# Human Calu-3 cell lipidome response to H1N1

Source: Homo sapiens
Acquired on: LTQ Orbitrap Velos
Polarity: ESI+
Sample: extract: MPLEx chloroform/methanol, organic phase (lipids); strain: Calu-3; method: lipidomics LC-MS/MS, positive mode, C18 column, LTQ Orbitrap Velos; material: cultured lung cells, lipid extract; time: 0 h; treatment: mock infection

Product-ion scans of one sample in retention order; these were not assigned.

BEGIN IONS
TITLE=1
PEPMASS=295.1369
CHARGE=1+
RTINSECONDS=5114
157.1534 5
207.0738 11
221.1381 10
235.0671 27
237.1004 13
238.1997 5
239.0423 5
249.1604 7
251.1931 5
253.2220 10
259.3044 8
267.1494 12
277.2671 100
278.1583 11
END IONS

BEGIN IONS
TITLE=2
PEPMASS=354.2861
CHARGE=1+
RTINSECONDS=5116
103.0766 76
175.1614 64
267.0530 23
270.3134 8
276.0869 9
279.1937 10
281.3203 9
283.2276 14
294.1227 32
295.0945 21
296.3044 22
312.1566 22
336.1489 100
337.2361 84
END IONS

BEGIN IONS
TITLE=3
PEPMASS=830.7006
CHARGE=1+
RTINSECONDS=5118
183.9921 100
574.9540 4
812.6949 3
END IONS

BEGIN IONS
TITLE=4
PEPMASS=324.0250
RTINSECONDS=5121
179.9715 3
263.9789 100
264.9958 39
266.2082 3
281.1427 4
305.3770 5
306.1614 12
307.0735 6
END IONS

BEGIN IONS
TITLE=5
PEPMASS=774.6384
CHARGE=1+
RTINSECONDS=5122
184.0018 100
184.9520 4
714.3915 6
728.5861 3
731.6130 6
756.5594 13
757.3143 5
END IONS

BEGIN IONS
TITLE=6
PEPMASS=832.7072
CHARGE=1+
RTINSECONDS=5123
183.9735 100
185.1335 14
355.0530 24
561.3422 7
576.9501 19
619.4704 7
649.9252 8
668.7311 9
733.4642 7
747.2822 7
773.6239 24
775.3094 8
814.5867 26
815.2111 10
END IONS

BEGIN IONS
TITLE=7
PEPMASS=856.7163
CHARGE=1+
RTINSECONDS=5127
184.0191 100
838.2632 5
839.1664 4
END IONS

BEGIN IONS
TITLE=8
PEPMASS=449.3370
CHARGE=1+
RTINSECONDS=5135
142.1561 18
290.1561 19
291.2477 14
309.0386 14
375.4645 13
389.0688 64
390.2376 11
390.9838 47
403.2720 13
406.0894 14
407.1811 14
407.9927 11
431.3246 100
432.3452 25
END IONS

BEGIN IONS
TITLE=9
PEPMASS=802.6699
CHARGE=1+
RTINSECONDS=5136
183.9948 100
560.8888 3
742.5317 9
743.6041 9
744.3258 3
759.5474 5
784.5275 12
785.4004 11
786.3043 5
END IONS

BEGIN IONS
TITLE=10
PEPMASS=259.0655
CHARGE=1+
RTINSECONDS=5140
90.0790 16
156.1040 11
157.0009 60
159.0999 15
161.1221 20
187.0106 13
199.0775 45
213.1478 19
215.1563 22
217.0321 73
231.2474 28
240.1366 29
241.1616 100
242.1830 58
END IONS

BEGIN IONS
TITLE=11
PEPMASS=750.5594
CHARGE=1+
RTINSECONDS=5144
95.0852 4
135.0803 4
184.0731 100
185.0765 21
186.0769 3
207.9641 5
314.9008 6
315.9015 6
316.9018 12
398.9963 12
399.9950 9
400.9964 26
466.5690 3
END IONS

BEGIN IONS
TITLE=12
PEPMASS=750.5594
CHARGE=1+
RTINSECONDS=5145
184.0115 46
185.0334 12
390.3528 17
664.7231 14
690.2714 57
691.9520 53
692.7469 12
707.1671 12
708.0376 21
714.4305 15
718.0651 13
732.4122 100
733.4640 37
741.2496 13
END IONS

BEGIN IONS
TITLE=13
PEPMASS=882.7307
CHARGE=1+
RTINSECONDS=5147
183.9766 99
557.3344 12
625.6669 13
626.4470 15
649.9264 11
752.6616 12
797.5345 19
822.5973 50
823.7181 100
839.6099 12
847.1041 12
852.7181 13
864.2203 35
865.0441 17
END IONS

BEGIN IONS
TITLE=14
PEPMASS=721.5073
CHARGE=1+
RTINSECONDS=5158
184.0037 100
185.0019 18
533.4028 17
575.5177 17
605.4436 17
636.2502 16
660.7444 25
661.5488 33
663.1459 33
679.1047 17
685.5298 12
702.7532 44
703.6307 69
704.6238 13
END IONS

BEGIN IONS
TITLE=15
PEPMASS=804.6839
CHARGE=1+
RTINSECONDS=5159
184.0605 100
185.1200 6
186.0546 5
591.5258 19
663.6873 3
684.4559 3
744.3934 10
745.6089 10
752.6300 4
761.2432 3
776.0170 6
786.5704 23
787.5933 19
788.4231 3
END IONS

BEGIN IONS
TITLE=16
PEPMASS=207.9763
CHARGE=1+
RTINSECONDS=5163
99.1262 37
124.1187 26
135.0429 33
148.0424 21
150.1174 100
162.1434 45
165.9949 85
189.1093 88
194.2071 36
197.1832 73
END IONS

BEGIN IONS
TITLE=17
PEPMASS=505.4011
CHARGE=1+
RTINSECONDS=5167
347.0688 7
348.1694 8
387.1206 6
417.4858 13
445.1606 40
446.1287 9
447.2209 22
459.5218 9
463.4027 8
469.2523 18
475.1610 6
487.3322 100
488.3930 48
496.7174 31
END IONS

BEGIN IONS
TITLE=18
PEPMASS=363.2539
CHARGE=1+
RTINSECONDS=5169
99.1078 22
148.9819 15
247.0469 90
265.1407 16
302.9612 100
303.9846 8
305.0954 29
307.0824 11
317.1699 11
319.1790 7
321.0502 9
345.2149 71
346.1114 20
363.2487 80
END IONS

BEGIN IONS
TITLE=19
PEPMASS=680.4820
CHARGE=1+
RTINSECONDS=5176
565.5173 9
570.2081 9
573.4109 8
582.3223 10
584.4471 13
595.2867 30
596.2376 7
604.1217 8
620.1586 27
621.2789 11
622.2708 27
624.3483 33
662.3801 100
663.4217 44
END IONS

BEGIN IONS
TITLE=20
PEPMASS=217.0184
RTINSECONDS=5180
89.0185 19
108.1082 8
155.1838 61
157.1329 90
161.0113 15
173.1213 99
175.1037 9
181.1376 73
182.0262 43
187.0915 9
199.1385 100
200.2180 22
202.1655 16
215.1944 11
END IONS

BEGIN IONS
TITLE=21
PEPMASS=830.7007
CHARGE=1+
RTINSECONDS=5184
183.9656 100
770.4303 4
812.6669 4
813.5022 4
END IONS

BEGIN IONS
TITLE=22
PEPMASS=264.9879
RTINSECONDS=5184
221.9926 7
222.9766 100
223.9782 53
224.9789 19
247.9720 4
264.9870 51
END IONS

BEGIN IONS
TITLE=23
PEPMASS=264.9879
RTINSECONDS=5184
137.1418 11
165.0973 9
177.2050 10
179.1129 9
180.0569 6
181.0673 8
182.0358 6
204.9941 26
207.1435 19
219.1005 10
223.1587 9
229.0402 7
247.3009 100
248.3051 6
END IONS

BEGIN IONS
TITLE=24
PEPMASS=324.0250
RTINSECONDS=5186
263.9658 100
264.9295 59
267.9413 4
282.2411 3
305.2942 6
306.2628 19
307.1698 7
END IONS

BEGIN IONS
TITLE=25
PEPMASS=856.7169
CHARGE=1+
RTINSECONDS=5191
183.9986 100
838.6787 10
839.8380 4
END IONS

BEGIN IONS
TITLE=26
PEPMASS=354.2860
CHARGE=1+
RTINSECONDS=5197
103.0529 100
137.1179 10
175.1570 52
267.0674 19
269.9763 11
276.2809 10
293.8900 39
295.1052 12
308.0358 16
310.8332 16
312.2162 15
318.3102 15
336.2924 43
337.3373 43
END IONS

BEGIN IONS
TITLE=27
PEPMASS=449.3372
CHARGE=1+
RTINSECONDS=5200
141.1538 11
142.1127 10
179.0762 9
289.2272 12
290.1823 27
291.2770 11
365.1085 11
389.1693 43
390.1164 19
391.0832 41
406.0988 16
407.0934 16
431.3905 100
432.3259 23
END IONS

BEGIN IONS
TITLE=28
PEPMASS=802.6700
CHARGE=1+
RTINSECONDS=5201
183.9858 100
557.5792 3
559.4734 3
672.7352 3
704.7115 6
718.0029 4
742.3064 13
744.8640 4
759.6985 3
764.1987 4
784.8225 6
785.7258 15
793.1818 6
794.3273 5
END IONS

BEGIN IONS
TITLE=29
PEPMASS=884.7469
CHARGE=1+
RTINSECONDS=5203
184.0580 100
572.4466 8
599.9633 7
635.6099 7
656.8793 7
797.5704 7
799.8066 14
815.9591 12
824.5457 27
825.6082 12
827.0183 18
866.6215 30
867.5776 32
875.8618 16
END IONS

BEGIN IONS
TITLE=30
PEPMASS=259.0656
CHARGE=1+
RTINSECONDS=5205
157.0848 41
159.1540 14
161.1252 8
199.2045 70
200.0298 17
201.1022 12
203.1008 10
213.1894 12
216.0653 12
217.1063 51
227.1633 11
231.2387 22
241.1750 100
242.1961 44
END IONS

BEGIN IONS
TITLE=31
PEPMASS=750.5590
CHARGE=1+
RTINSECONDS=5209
95.0856 5
97.1017 3
135.0803 4
184.0730 100
185.0771 19
186.0779 4
205.9613 5
314.9035 5
315.9033 5
316.9029 13
398.9944 9
399.9954 12
400.9962 21
626.5924 4
END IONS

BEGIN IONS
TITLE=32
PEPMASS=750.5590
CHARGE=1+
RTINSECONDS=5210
184.0979 76
185.1420 17
390.1995 29
665.3387 34
668.2059 25
689.8865 37
690.4985 42
692.0222 82
692.6799 21
707.6313 23
714.3186 17
732.4513 100
733.3986 41
741.9812 17
END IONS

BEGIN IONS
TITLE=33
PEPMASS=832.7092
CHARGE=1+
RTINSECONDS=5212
184.0213 100
185.1171 11
355.1964 12
549.5408 6
576.4562 8
622.7901 6
662.2397 7
706.2700 6
772.5428 13
774.6079 8
789.6768 15
795.8627 6
814.5245 16
815.4833 29
END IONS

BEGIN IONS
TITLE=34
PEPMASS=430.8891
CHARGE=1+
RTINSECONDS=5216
208.8984 9
210.9355 4
318.8985 46
320.9094 100
413.2077 4
END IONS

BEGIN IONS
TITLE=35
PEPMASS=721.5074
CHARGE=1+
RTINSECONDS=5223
184.0413 100
594.5624 16
595.5172 14
636.2169 23
639.4689 12
661.5199 64
662.1906 15
663.2412 41
675.6123 10
677.6672 19
685.3376 20
702.8408 24
703.6348 76
704.5741 24
END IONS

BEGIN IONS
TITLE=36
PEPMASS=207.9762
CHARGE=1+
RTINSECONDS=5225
148.1759 55
162.1338 40
163.2032 49
165.1964 50
166.0177 52
190.1576 100
END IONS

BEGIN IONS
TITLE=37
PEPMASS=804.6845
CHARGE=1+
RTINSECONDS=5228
184.0236 100
185.0302 5
392.3600 5
566.5442 4
591.4463 6
663.5291 4
743.9059 5
744.6542 10
745.6266 11
761.5591 6
762.7085 4
786.5638 15
787.4404 7
788.1458 6
END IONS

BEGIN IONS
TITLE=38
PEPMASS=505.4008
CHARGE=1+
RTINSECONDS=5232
403.1934 6
405.1414 6
411.2986 6
420.4434 7
431.3391 6
445.1558 45
446.1912 8
447.2226 32
461.3202 8
462.1809 8
469.5107 10
487.3286 100
488.3521 46
496.8648 19
END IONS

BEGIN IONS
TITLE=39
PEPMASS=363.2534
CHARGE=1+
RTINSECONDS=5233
99.1223 18
149.0083 31
247.0707 100
265.1399 24
302.9512 92
304.0587 6
305.0448 33
307.1918 17
317.2979 9
319.2612 6
321.1065 8
327.2479 12
345.2075 86
346.2433 16
END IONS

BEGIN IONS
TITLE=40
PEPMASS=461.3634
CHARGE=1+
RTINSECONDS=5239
155.1897 13
289.1353 27
303.1310 25
387.2075 16
399.2572 13
401.2489 38
402.1404 22
403.2256 45
405.4382 14
417.1018 19
418.3302 19
443.3638 100
444.3564 33
459.2221 16
END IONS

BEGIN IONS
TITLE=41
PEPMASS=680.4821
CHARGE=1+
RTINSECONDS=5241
397.1696 18
584.2372 38
595.1459 33
619.4245 21
620.1729 100
621.1689 24
622.1882 38
623.4068 17
624.4855 53
638.1882 22
644.2366 34
662.0415 78
662.7527 71
663.5100 69
END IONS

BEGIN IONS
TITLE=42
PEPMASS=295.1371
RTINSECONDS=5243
123.1348 11
137.1165 6
179.0375 7
207.1100 8
221.1479 8
235.1303 31
237.1701 19
239.3025 13
253.1144 14
259.3192 22
263.0922 7
267.2446 8
277.1986 100
278.3060 22
END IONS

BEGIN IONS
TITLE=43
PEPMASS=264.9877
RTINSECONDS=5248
221.9925 7
222.9765 100
223.9781 49
224.9787 17
247.9720 3
264.9869 54
END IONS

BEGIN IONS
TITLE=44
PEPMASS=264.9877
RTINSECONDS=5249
123.1307 8
163.1220 11
181.0534 27
189.1669 10
191.1434 14
205.0046 28
207.0531 31
219.2767 11
222.0304 16
223.1292 9
229.2563 31
237.1336 12
246.2198 18
247.1815 100
END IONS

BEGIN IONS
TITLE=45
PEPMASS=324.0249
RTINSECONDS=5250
236.1939 3
239.9724 4
263.9812 100
264.9928 60
266.0859 3
267.1664 4
282.2260 6
289.1994 4
295.2775 3
305.3524 14
306.2679 23
307.2691 5
END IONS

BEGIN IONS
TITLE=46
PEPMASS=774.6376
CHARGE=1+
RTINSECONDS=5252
183.9740 100
603.6077 3
731.6067 6
733.5424 4
738.6050 4
756.5452 12
757.5920 9
END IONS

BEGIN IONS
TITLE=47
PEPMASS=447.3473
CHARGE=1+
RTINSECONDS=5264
99.1337 10
141.0929 61
149.1287 3
289.1479 100
307.2407 38
387.2395 5
389.1581 3
429.4097 17
430.3597 5
END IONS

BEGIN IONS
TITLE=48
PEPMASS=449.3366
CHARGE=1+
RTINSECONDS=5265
289.3095 8
290.1498 12
291.2675 22
308.1638 10
387.2096 8
389.1421 51
390.9677 26
393.0107 25
405.2115 11
405.9841 7
407.0646 11
413.3813 8
431.3286 100
432.3030 25
END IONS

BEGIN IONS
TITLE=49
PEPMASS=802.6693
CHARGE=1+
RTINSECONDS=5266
183.9931 100
574.6232 3
576.4628 3
625.7086 3
629.5376 3
633.6168 4
679.9324 3
740.7930 4
742.5024 3
743.3987 5
784.8302 9
785.6398 6
794.9675 4
END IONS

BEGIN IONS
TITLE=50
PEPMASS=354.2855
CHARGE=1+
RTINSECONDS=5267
103.1092 100
123.0534 10
175.1483 70
254.2673 10
267.0771 28
269.1529 15
293.3180 27
294.2891 17
295.0297 30
296.1288 17
311.1435 12
318.0444 9
336.1816 76
337.1736 78
END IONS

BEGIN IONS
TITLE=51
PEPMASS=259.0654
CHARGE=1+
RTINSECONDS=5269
131.1260 13
157.0631 32
161.1265 13
175.0418 18
199.1259 100
213.0465 25
215.0587 20
216.2448 30
217.0788 48
230.2322 19
231.1657 24
240.1950 17
241.2191 57
242.1473 18
END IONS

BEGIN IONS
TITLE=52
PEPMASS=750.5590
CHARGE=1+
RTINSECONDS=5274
91.0544 4
124.9997 4
184.0730 100
185.0765 21
186.0779 7
314.9030 5
315.9016 8
316.9034 18
360.1564 4
398.9931 11
399.9942 5
400.9968 20
516.5233 4
686.0244 4
END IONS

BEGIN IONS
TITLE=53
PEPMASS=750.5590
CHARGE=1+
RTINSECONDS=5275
184.0808 61
309.2893 19
364.3727 16
390.2991 19
609.7251 20
652.5930 19
665.0253 31
690.2163 38
691.8873 85
706.5146 27
715.5874 22
731.7552 40
732.7041 100
733.6497 17
END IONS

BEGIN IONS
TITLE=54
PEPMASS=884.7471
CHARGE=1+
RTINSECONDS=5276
184.0067 73
504.4476 10
601.4954 8
797.7302 10
799.7036 8
824.5942 9
825.5662 18
826.5580 12
848.7587 7
865.8862 21
866.7380 39
867.6479 25
868.4904 14
884.7538 100
END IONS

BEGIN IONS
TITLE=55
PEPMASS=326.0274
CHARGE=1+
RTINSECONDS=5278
223.9782 7
224.9789 32
266.0057 41
266.9893 100
END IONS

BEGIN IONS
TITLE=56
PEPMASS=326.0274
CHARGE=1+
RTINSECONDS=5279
265.0855 7
265.9540 100
266.9326 34
307.2573 4
308.1406 9
END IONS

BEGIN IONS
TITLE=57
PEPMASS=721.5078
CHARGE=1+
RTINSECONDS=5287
183.9996 100
184.9308 20
589.5052 12
595.5295 21
636.1425 13
660.7853 21
661.5225 52
663.1576 18
677.3022 14
685.2219 18
686.7733 16
702.8264 28
703.4746 66
704.4768 50
END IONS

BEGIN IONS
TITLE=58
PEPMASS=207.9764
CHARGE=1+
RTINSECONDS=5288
116.0599 5
137.1807 25
139.1132 16
152.0091 14
163.1358 100
164.1001 15
165.0186 52
165.9891 72
180.0923 53
189.8961 57
191.0363 98
END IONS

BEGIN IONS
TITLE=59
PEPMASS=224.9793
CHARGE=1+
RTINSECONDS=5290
121.0804 58
151.1523 51
167.1633 16
179.2304 18
180.2337 27
183.0427 100
192.0697 30
END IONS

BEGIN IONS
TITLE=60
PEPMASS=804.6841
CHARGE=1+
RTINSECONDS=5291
184.0080 100
184.9731 6
502.3154 6
522.5935 5
591.3904 8
716.9529 6
720.0159 10
744.3461 8
745.3916 14
762.0505 11
768.6036 7
786.6307 26
787.6873 14
788.9897 7
END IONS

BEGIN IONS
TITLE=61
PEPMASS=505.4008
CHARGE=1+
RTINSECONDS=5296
393.1653 6
417.2657 7
427.2841 6
431.3256 6
445.2374 56
446.1407 8
447.1786 17
459.3284 10
461.1564 7
463.2716 6
469.4860 12
487.3869 100
488.3608 33
496.6823 31
END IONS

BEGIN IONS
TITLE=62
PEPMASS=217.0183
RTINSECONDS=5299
137.0930 16
155.0691 80
157.1103 74
157.9165 24
159.0140 13
173.0258 35
174.1437 8
175.0366 14
199.1057 100
END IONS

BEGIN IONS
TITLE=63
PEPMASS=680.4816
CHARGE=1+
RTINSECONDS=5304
325.2323 10
537.3044 9
584.3527 23
595.1789 17
619.8294 29
620.5204 28
622.2502 18
623.6261 9
624.4717 24
638.3495 10
647.9102 11
662.4182 71
663.5292 100
671.2772 13
END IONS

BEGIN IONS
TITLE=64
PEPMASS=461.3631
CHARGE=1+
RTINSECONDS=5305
155.0982 20
289.0651 36
303.2451 27
307.3062 12
373.2794 16
401.1689 100
403.2312 49
405.2082 15
415.4762 14
417.2206 14
426.4572 13
443.3493 79
444.2257 59
452.3506 29
END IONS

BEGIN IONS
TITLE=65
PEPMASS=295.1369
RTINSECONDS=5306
139.1715 5
179.1029 8
209.1247 5
221.0586 4
235.1320 24
236.0865 7
237.1326 14
249.2110 9
251.1209 5
253.2028 12
259.3013 7
263.2303 10
277.2151 100
278.2502 10
END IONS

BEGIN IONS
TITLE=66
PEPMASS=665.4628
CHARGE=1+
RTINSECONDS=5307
207.9691 4
309.2819 5
311.2907 5
384.1445 5
385.1460 6
439.2047 12
440.2061 29
441.2093 33
495.2664 11
496.2689 66
497.2719 100
552.3328 7
553.3360 21
665.4714 4
END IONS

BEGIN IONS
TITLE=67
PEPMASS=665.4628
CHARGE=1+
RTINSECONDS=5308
311.3204 3
553.4176 10
605.3483 4
607.0424 13
608.4557 27
609.4833 100
647.4417 11
648.4668 21
END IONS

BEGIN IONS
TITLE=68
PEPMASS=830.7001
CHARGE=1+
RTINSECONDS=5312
183.9918 100
574.7229 6
812.7469 13
END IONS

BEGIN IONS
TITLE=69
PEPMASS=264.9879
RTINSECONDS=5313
221.9925 7
222.9765 100
223.9781 54
224.9787 19
247.9719 4
264.9869 53
END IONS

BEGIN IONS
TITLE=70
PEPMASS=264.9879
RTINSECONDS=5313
137.1147 6
166.1001 7
177.1955 9
181.2156 12
205.1974 20
207.2363 12
221.1142 16
222.0669 8
223.0947 17
224.1375 11
229.2276 13
246.2166 17
247.2873 100
248.2373 8
END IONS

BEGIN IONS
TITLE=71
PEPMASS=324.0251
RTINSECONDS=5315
182.0130 3
205.0937 4
235.2241 4
263.9463 100
264.9387 45
282.2763 4
296.2646 7
305.2611 12
306.1478 17
307.1138 6
END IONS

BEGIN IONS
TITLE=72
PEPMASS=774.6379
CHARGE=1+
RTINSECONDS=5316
183.9997 100
697.6195 3
714.5925 14
716.5511 6
731.5869 11
734.4751 5
754.3958 3
756.5513 12
757.6370 20
END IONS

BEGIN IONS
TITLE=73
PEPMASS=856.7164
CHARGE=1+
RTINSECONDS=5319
183.9630 100
771.6304 3
796.5382 3
797.7802 3
798.8806 6
838.3480 4
839.2999 7
END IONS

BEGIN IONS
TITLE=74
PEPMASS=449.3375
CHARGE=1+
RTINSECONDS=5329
142.1564 10
179.0005 13
290.1578 19
291.1130 24
309.2926 11
361.2058 10
364.2596 10
389.1655 43
390.1183 17
391.1148 39
405.4638 11
413.4312 10
431.3417 100
432.3298 42
END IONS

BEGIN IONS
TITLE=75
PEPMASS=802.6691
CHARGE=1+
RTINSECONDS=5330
184.0476 100
546.2994 6
579.9257 4
742.0726 3
759.7931 4
784.7621 17
785.6609 11
END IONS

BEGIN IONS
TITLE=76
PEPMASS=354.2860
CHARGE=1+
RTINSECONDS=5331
103.1014 61
175.1210 64
251.1894 17
266.0405 24
267.0588 46
294.1938 40
295.1866 24
297.2766 16
308.1451 19
312.0616 24
316.0860 15
318.0783 15
336.2296 100
337.2812 75
END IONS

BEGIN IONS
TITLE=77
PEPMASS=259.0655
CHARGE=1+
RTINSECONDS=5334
157.0394 17
159.1512 12
173.1364 17
175.0420 22
185.0469 13
198.2298 21
199.0253 32
203.2582 25
213.1668 17
217.1261 76
231.1000 12
240.2472 25
241.0845 100
242.1644 27
END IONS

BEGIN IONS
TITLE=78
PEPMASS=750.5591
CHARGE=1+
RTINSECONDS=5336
128.0701 3
184.0731 100
185.0771 18
186.0774 5
192.1691 3
206.9671 4
316.9050 5
387.2907 7
398.4232 3
398.9955 10
399.9976 10
400.9969 29
590.6856 3
678.1026 3
END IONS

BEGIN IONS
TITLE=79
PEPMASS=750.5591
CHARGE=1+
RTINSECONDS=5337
184.0741 59
390.3315 38
494.4661 20
661.5074 22
665.1331 36
668.4388 28
689.6342 23
690.4904 66
691.9270 100
706.8124 27
707.6537 21
731.7065 27
732.6565 95
733.7053 56
END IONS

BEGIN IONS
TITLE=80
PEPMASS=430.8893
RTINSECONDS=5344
208.9499 10
210.9920 5
318.9156 50
320.9268 100
412.3939 3
413.3468 4
END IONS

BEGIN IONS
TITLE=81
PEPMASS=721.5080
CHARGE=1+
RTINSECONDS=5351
184.0831 100
185.0664 15
533.4841 19
594.5194 15
595.4795 20
658.3832 13
661.5480 46
663.0376 21
676.9155 20
703.0454 27
703.6661 85
704.3628 15
706.4331 17
712.1372 23
END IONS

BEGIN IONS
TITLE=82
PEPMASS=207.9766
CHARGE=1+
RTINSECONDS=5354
108.0156 15
149.0311 71
151.1445 69
163.1220 100
165.0954 17
166.1376 35
166.8685 23
176.1085 35
189.1143 47
190.0956 60
191.0938 36
END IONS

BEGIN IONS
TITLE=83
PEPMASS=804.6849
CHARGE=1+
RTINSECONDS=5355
183.9905 100
185.0711 17
591.5885 19
674.5858 6
705.7662 5
719.4685 5
724.3308 6
730.8602 5
744.7179 14
745.6226 8
747.3938 6
760.6052 13
786.6608 25
787.6981 31
END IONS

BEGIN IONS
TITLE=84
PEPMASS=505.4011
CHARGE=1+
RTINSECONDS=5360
409.3059 6
419.3198 6
420.1884 5
428.1627 6
445.1546 53
446.1090 10
447.2480 28
461.4662 13
463.3328 8
469.4741 17
487.3577 100
488.3326 37
488.9592 6
496.7846 30
END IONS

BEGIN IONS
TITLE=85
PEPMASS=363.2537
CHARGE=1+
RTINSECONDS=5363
99.0885 31
149.0546 24
195.1226 9
247.0397 90
265.2139 20
277.7587 10
303.0584 100
304.0397 9
305.0880 31
317.3090 11
319.2901 13
321.0981 10
345.3339 75
346.1893 27
END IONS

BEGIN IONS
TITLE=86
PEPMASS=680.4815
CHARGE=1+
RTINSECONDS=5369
346.2885 11
584.4983 12
595.2637 17
616.9629 15
620.3333 46
622.7294 20
624.5135 31
636.3212 11
637.7237 15
644.3506 18
649.8054 11
661.8598 42
662.7573 100
663.5790 75
END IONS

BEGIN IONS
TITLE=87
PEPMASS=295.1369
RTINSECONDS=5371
179.1112 5
207.1637 8
209.1493 6
221.1736 7
235.0146 18
237.1930 16
238.1377 6
249.2737 8
253.1272 12
259.1838 8
263.1224 6
267.2353 11
277.1579 100
278.1243 11
END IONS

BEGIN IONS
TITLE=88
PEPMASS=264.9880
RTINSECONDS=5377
221.9926 7
222.9766 100
223.9781 49
224.9788 18
247.9720 4
264.9870 51
END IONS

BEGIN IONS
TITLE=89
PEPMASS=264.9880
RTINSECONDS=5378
163.1958 8
167.1327 8
177.1574 7
181.0250 11
193.1587 6
205.0753 16
207.1212 19
209.1366 10
219.2389 18
223.1992 11
229.2165 9
246.2220 23
247.1553 100
248.1479 16
END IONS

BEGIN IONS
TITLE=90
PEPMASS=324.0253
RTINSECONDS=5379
239.1122 5
263.9546 100
265.0016 53
266.0746 4
282.1747 7
288.1857 4
305.1547 7
306.2827 20
307.1748 5
END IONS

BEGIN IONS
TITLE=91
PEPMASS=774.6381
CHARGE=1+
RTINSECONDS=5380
183.9894 100
339.3768 3
546.5394 3
574.5441 3
660.6300 3
678.3853 3
693.1089 4
694.3502 3
714.6204 9
716.6318 3
731.7806 7
756.6051 11
757.7356 8
END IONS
